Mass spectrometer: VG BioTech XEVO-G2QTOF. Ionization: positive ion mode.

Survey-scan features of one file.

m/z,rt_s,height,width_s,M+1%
158.013,43,3.5e2,3,-
702.786,43,7.4e2,1,-
670.845,43,7.2e2,1,-
416.880,43,6.6e2,3,-
66.021,43,5.5e2,1,-
383.931,43,5.4e2,1,-
384.929,43,5.7e2,1,-
115.991,44,6.8e2,2,-
68.983,44,6.2e2,3,-
445.883,44,5.8e2,1,-
656.869,44,5.5e2,1,-
82.013,44,4.5e2,1,-
94.046,44,4.4e2,4,-
87.995,44,4.2e2,2,-
82.538,44,6.4e2,2,-
134.997,44,5.7e2,3,-
82.017,44,5.4e2,2,-
116.990,44,5.0e2,1,-
655.874,44,4.9e2,1,-
88.954,44,3.5e2,1,-
269.952,44,3.5e2,2,-
117.998,44,4.9e2,1,-
286.928,44,4.8e2,1,-
660.822,44,3.6e2,1,-
331.931,44,3.6e2,1,-
702.798,44,8.0e2,2,-
416.885,44,7.7e2,2,-
672.839,44,6.5e2,2,-
70.014,44,6.1e2,1,-
688.824,44,5.7e2,2,-
576.836,44,5.5e2,1,-
528.867,44,5.4e2,2,-
204.970,44,4.7e2,3,-
415.868,44,4.0e2,1,-
541.884,44,4.0e2,2,-
671.849,44,3.9e2,2,-
640.893,44,3.8e2,1,59
642.851,44,3.7e2,1,-
654.858,44,5.6e2,2,-
171.994,44,4.5e2,2,-
462.848,44,4.2e2,3,-
704.788,44,3.5e2,1,-
346.910,44,7.5e2,3,-
413.872,44,6.2e2,1,-
384.935,44,5.9e2,1,34
383.934,44,4.0e2,1,-
431.850,44,3.9e2,1,-
630.830,44,3.5e2,2,-
170.066,44,3.4e2,2,-
167.012,44,7.8e2,0,-
382.933,44,7.2e2,1,-
129.981,44,6.5e2,4,-
401.854,44,4.1e2,2,-
466.887,44,3.6e2,1,-
415.893,44,3.6e2,1,-
431.858,44,3.5e2,1,-
575.838,44,3.5e2,1,-
204.974,44,3.4e2,2,-
540.881,44,8.2e2,2,-
73.532,44,8.0e2,0,-
687.824,44,6.8e2,2,-
268.947,44,6.6e2,1,-
702.807,44,5.4e2,1,-
115.105,44,4.6e2,2,-
285.926,44,3.7e2,1,-
348.876,44,3.6e2,1,-
415.877,45,7.4e2,1,-
384.928,45,6.3e2,1,-
654.866,45,5.3e2,2,-
88.992,45,4.7e2,1,-
671.837,45,4.0e2,1,-
382.928,45,8.3e2,3,-
268.952,45,6.9e2,1,-
129.041,45,4.2e2,1,-
167.015,45,8.0e2,1,-
300.905,45,5.4e2,3,-
446.877,45,5.3e2,2,-
410.925,45,4.1e2,2,-
428.894,45,5.8e2,1,-
157.018,45,3.7e2,2,-
202.935,45,5.4e2,1,-
540.890,45,4.2e2,1,-
231.922,45,3.4e2,1,-
68.986,45,3.5e2,1,-
573.834,45,4.3e2,1,-
330.935,45,5.6e2,1,-
270.952,45,3.6e2,1,-
230.895,45,5.8e2,2,-
241.970,45,3.6e2,1,-
444.885,46,7.0e2,1,-
158.962,46,5.4e2,2,-
129.140,46,5.2e2,1,-
466.803,46,4.7e2,1,-
147.115,47,6.5e2,1,-
450.826,47,7.6e2,1,-
404.832,47,6.7e2,1,-
238.904,47,4.7e2,1,-
534.787,47,6.0e2,1,15
366.867,47,5.6e2,1,-
406.828,47,3.7e2,1,-
382.844,47,3.6e2,1,-
252.884,47,5.1e2,1,-
164.076,47,4.7e2,3,-
304.895,47,4.4e2,1,-
572.753,47,6.7e2,2,-
422.809,47,3.6e2,1,-
658.706,47,3.5e2,1,-
223.025,47,7.1e2,1,-
207.890,47,5.6e2,1,-
102.056,47,5.5e2,2,-
510.779,47,4.2e2,1,-
878.581,47,4.5e2,0,-
506.766,47,4.1e2,2,-
315.955,47,4.0e2,1,-
462.769,48,6.6e2,1,-
694.674,48,4.7e2,1,-
610.720,48,7.1e2,2,-
694.687,48,4.9e2,1,-
672.696,48,4.5e2,1,-
626.699,48,8.8e2,2,-
880.577,48,4.9e2,1,-
946.562,48,4.0e2,1,-
588.734,48,5.7e2,1,-
862.602,48,5.2e2,2,-
426.826,48,4.1e2,1,-
778.637,48,3.9e2,1,-
276.873,48,7.2e2,2,-
399.909,48,5.7e2,1,-
712.662,48,5.3e2,2,-
794.611,48,5.3e2,2,-
796.616,48,5.1e2,1,-
878.594,48,4.3e2,1,-
376.810,48,4.0e2,2,-
612.725,48,3.8e2,0,-
780.652,48,3.4e2,1,-
1032.520,48,3.4e2,1,38
528.762,48,7.5e2,2,-
546.734,48,7.5e2,1,-
510.790,48,5.2e2,1,-
210.884,48,5.2e2,2,-
794.622,48,4.8e2,1,-
962.537,48,4.7e2,1,-
864.607,48,4.0e2,1,-
628.678,48,3.8e2,1,-
964.534,48,3.5e2,1,-
778.652,48,3.4e2,1,-
528.754,48,8.1e2,2,-
376.805,48,3.8e2,1,-
315.952,48,6.9e2,1,-
656.711,49,3.9e2,0,-
878.578,49,4.5e2,1,-
233.988,49,4.4e2,2,-
251.031,49,8.4e2,2,-
712.650,49,5.0e2,0,-
276.878,49,5.9e2,0,-
399.915,49,4.0e2,1,-
291.857,49,3.5e2,0,-
319.877,49,3.4e2,1,-
105.112,50,7.5e2,3,-
110.072,50,5.3e2,2,-
151.037,50,4.0e2,1,-
251.035,50,5.5e2,1,-
151.953,50,6.2e2,1,-
158.961,50,3.6e2,1,-
125.987,50,6.5e2,2,-
292.936,50,3.5e2,1,-
128.023,50,5.0e2,1,-
342.104,51,4.4e2,2,-
280.995,51,4.3e2,1,-
130.528,51,8.5e2,2,-
304.153,51,8.0e2,2,-
185.027,51,3.9e2,1,-
143.052,51,6.8e2,1,-
279.990,51,5.3e2,2,-
192.558,51,4.5e2,1,-
291.974,51,4.3e2,2,-
189.134,51,3.7e2,1,-
122.537,51,3.6e2,2,-
106.052,51,6.5e2,2,-
281.073,51,4.2e2,1,-
195.978,51,7.6e2,1,-
109.029,51,5.5e2,3,-
383.081,51,4.9e2,1,-
148.081,51,4.6e2,1,-
193.056,51,3.4e2,1,-
254.022,52,8.8e2,2,-
132.058,52,6.4e2,1,-
189.162,52,4.9e2,1,-
280.998,52,3.8e2,2,-
238.566,52,7.7e2,2,-
261.928,52,5.7e2,1,-
116.036,52,5.1e2,2,-
383.088,52,4.0e2,1,-
198.054,52,3.9e2,3,-
140.544,52,7.3e2,2,-
319.593,52,4.3e2,1,-
184.074,52,7.3e2,2,-
151.042,52,5.6e2,0,-
342.061,52,3.6e2,1,-
443.117,53,4.7e2,2,-
131.033,53,3.9e2,1,-
222.986,53,3.9e2,1,-
141.960,53,8.1e2,5,-
222.062,53,4.1e2,2,-
148.532,53,3.9e2,3,-
299.071,53,3.7e2,1,-
121.068,53,3.8e2,1,-
169.048,53,4.8e2,3,-
458.075,53,3.7e2,1,-
161.059,53,3.6e2,2,-
427.131,53,4.1e2,1,-
366.073,53,3.6e2,2,-
159.078,53,5.2e2,1,-
140.546,53,4.4e2,1,-
132.064,53,6.9e2,0,-
482.128,54,4.2e2,1,-
265.026,54,3.8e2,2,-
443.105,54,3.8e2,1,-
326.084,54,3.7e2,2,-
395.061,54,3.7e2,1,-
158.963,54,3.6e2,2,-
254.019,54,3.5e2,1,-
203.055,54,3.7e2,1,-
118.088,54,3.5e2,2,-
223.974,54,8.2e2,3,-
410.989,54,5.1e2,2,-
543.131,55,4.2e2,1,-
381.077,55,4.8e2,1,-
322.971,55,3.5e2,1,-
203.152,56,6.9e2,2,-
143.084,56,5.6e2,1,-
127.040,56,4.6e2,2,-
85.028,56,3.5e2,1,-
93.056,57,3.4e2,1,-
147.078,57,5.4e2,2,-
71.072,57,4.6e2,1,-
362.121,57,3.5e2,1,-
694.278,57,3.6e2,1,-
439.142,57,6.6e2,2,-
617.172,57,3.4e2,1,-
154.028,57,7.0e2,1,-
368.167,57,6.4e2,1,-
293.064,57,6.4e2,1,-
514.173,58,5.1e2,1,-
430.195,58,4.6e2,1,-
482.029,58,5.1e2,0,-
626.167,58,3.7e2,1,-
723.207,58,4.5e2,1,-
1142.435,58,4.8e2,1,-
533.161,58,6.2e2,1,-
504.194,59,5.7e2,1,-
244.092,59,4.9e2,1,-
490.179,59,4.0e2,1,-
712.208,59,5.1e2,0,52
307.106,59,4.8e2,1,-
505.174,59,4.1e2,1,-
462.185,59,3.8e2,1,-
396.037,59,6.5e2,1,-
361.138,59,5.1e2,1,-
459.147,59,4.7e2,2,39
255.109,59,4.6e2,1,-
253.074,59,5.0e2,2,-
539.102,59,4.1e2,1,-
544.132,59,3.5e2,1,-
244.095,59,8.0e2,2,-
124.041,59,6.9e2,2,-
505.181,59,6.7e2,2,-
120.067,59,5.0e2,2,-
883.256,59,4.5e2,1,67
867.285,59,3.4e2,2,-
118.033,59,6.5e2,2,-
523.196,59,5.1e2,1,-
553.111,59,5.0e2,1,-
259.081,59,4.9e2,1,-
541.643,59,4.5e2,1,-
487.165,59,3.9e2,2,-
198.045,59,3.8e2,1,-
696.731,59,3.7e2,1,52
558.088,59,6.8e2,3,-
361.133,59,4.3e2,1,-
241.074,59,4.0e2,1,-
223.062,60,5.9e2,2,-
704.219,60,5.5e2,1,-
544.136,60,4.1e2,2,-
553.122,60,8.6e2,3,-
396.034,60,7.5e2,1,-
115.040,60,6.3e2,3,-
685.239,60,5.3e2,1,25
740.166,60,3.5e2,1,-
146.056,60,5.6e2,1,-
473.166,60,5.0e2,1,-
414.047,60,4.6e2,2,-
696.226,60,4.4e2,2,56
259.085,60,4.0e2,2,-
360.152,60,3.8e2,3,-
362.093,60,7.6e2,1,-
541.141,60,7.6e2,3,-
576.102,60,7.6e2,2,29
247.062,60,6.3e2,1,-
335.073,60,3.4e2,1,-
173.094,60,5.6e2,1,-
712.209,60,4.9e2,1,-
141.018,60,4.1e2,1,-
204.089,60,3.9e2,2,-
883.770,60,3.7e2,1,-
738.157,60,7.4e2,3,-
712.692,60,4.7e2,1,-
414.046,60,4.2e2,2,-
173.022,60,4.1e2,2,-
362.602,60,4.0e2,1,-
256.084,60,3.5e2,3,-
354.113,60,5.0e2,1,-
542.146,60,3.4e2,2,-
622.263,61,4.8e2,1,-
704.218,61,4.6e2,0,66
130.087,61,4.9e2,3,-
455.114,61,4.4e2,1,-
723.194,61,4.0e2,1,-
247.058,61,4.3e2,1,-
198.042,61,3.6e2,1,-
370.084,61,4.4e2,0,-
141.021,61,3.7e2,1,-
273.083,61,4.0e2,2,-
553.112,61,3.4e2,1,-
119.091,61,6.4e2,4,-
455.118,62,4.5e2,4,-
128.046,62,4.1e2,1,-
712.209,62,3.4e2,1,-
332.136,62,4.0e2,1,-
462.213,62,3.7e2,1,-
622.256,62,8.1e2,2,-
723.185,62,3.5e2,1,-
738.168,62,3.5e2,1,-
397.047,62,5.1e2,1,29
620.238,62,5.1e2,1,-
247.060,62,4.6e2,2,-
576.101,62,4.6e2,4,-
739.160,63,6.7e2,3,30
462.206,63,6.0e2,2,-
344.082,63,4.0e2,1,-
128.043,63,3.9e2,3,-
182.035,63,3.9e2,2,-
543.127,63,4.9e2,2,-
533.158,63,4.0e2,3,53
354.109,63,5.1e2,3,43
343.122,63,4.3e2,2,-
712.204,63,3.8e2,2,-
541.143,65,5.4e2,3,-
397.040,65,5.2e2,3,-
370.089,65,4.8e2,2,-
306.006,65,3.8e2,3,-
162.079,65,3.6e2,1,-
131.033,65,5.8e2,2,-
368.001,65,3.8e2,2,-
324.020,65,3.5e2,1,-
324.015,65,4.9e2,3,-
368.007,65,4.5e2,3,-
397.045,66,6.4e2,1,-
157.016,66,4.0e2,1,-
322.970,66,5.2e2,1,-
531.068,66,5.0e2,3,-
172.977,66,3.8e2,4,-
499.113,66,3.6e2,0,-
287.051,66,4.3e2,1,18
189.958,66,4.4e2,1,-
370.082,66,4.2e2,1,39
231.967,67,4.2e2,1,-
130.053,67,7.1e2,1,-
321.969,67,3.5e2,1,-
248.972,67,3.5e2,1,-
231.970,68,4.9e2,3,-
196.045,68,3.6e2,1,-
175.024,68,6.3e2,1,-
287.058,68,3.7e2,1,-
365.101,68,7.6e2,2,-
396.031,68,5.2e2,1,-
258.111,68,4.4e2,2,-
397.045,68,3.8e2,2,-
460.199,68,6.7e2,1,18
97.030,68,4.3e2,1,-
163.060,68,4.7e2,1,-
157.014,69,5.2e2,2,-
154.003,69,4.4e2,1,-
233.948,69,4.2e2,2,-
229.976,69,6.6e2,4,-
128.952,69,3.5e2,6,-
143.953,69,4.0e2,1,-
172.981,69,3.6e2,2,-
205.952,69,4.4e2,3,-
184.976,69,3.7e2,2,-
148.060,70,3.5e2,1,-
531.072,70,4.0e2,1,-
187.942,70,3.6e2,3,-
233.948,70,4.9e2,1,-
321.961,70,4.8e2,2,-
196.048,70,5.6e2,2,-
365.106,71,6.1e2,2,-
275.996,71,4.2e2,2,-
172.978,71,3.7e2,1,-
396.037,71,4.5e2,1,-
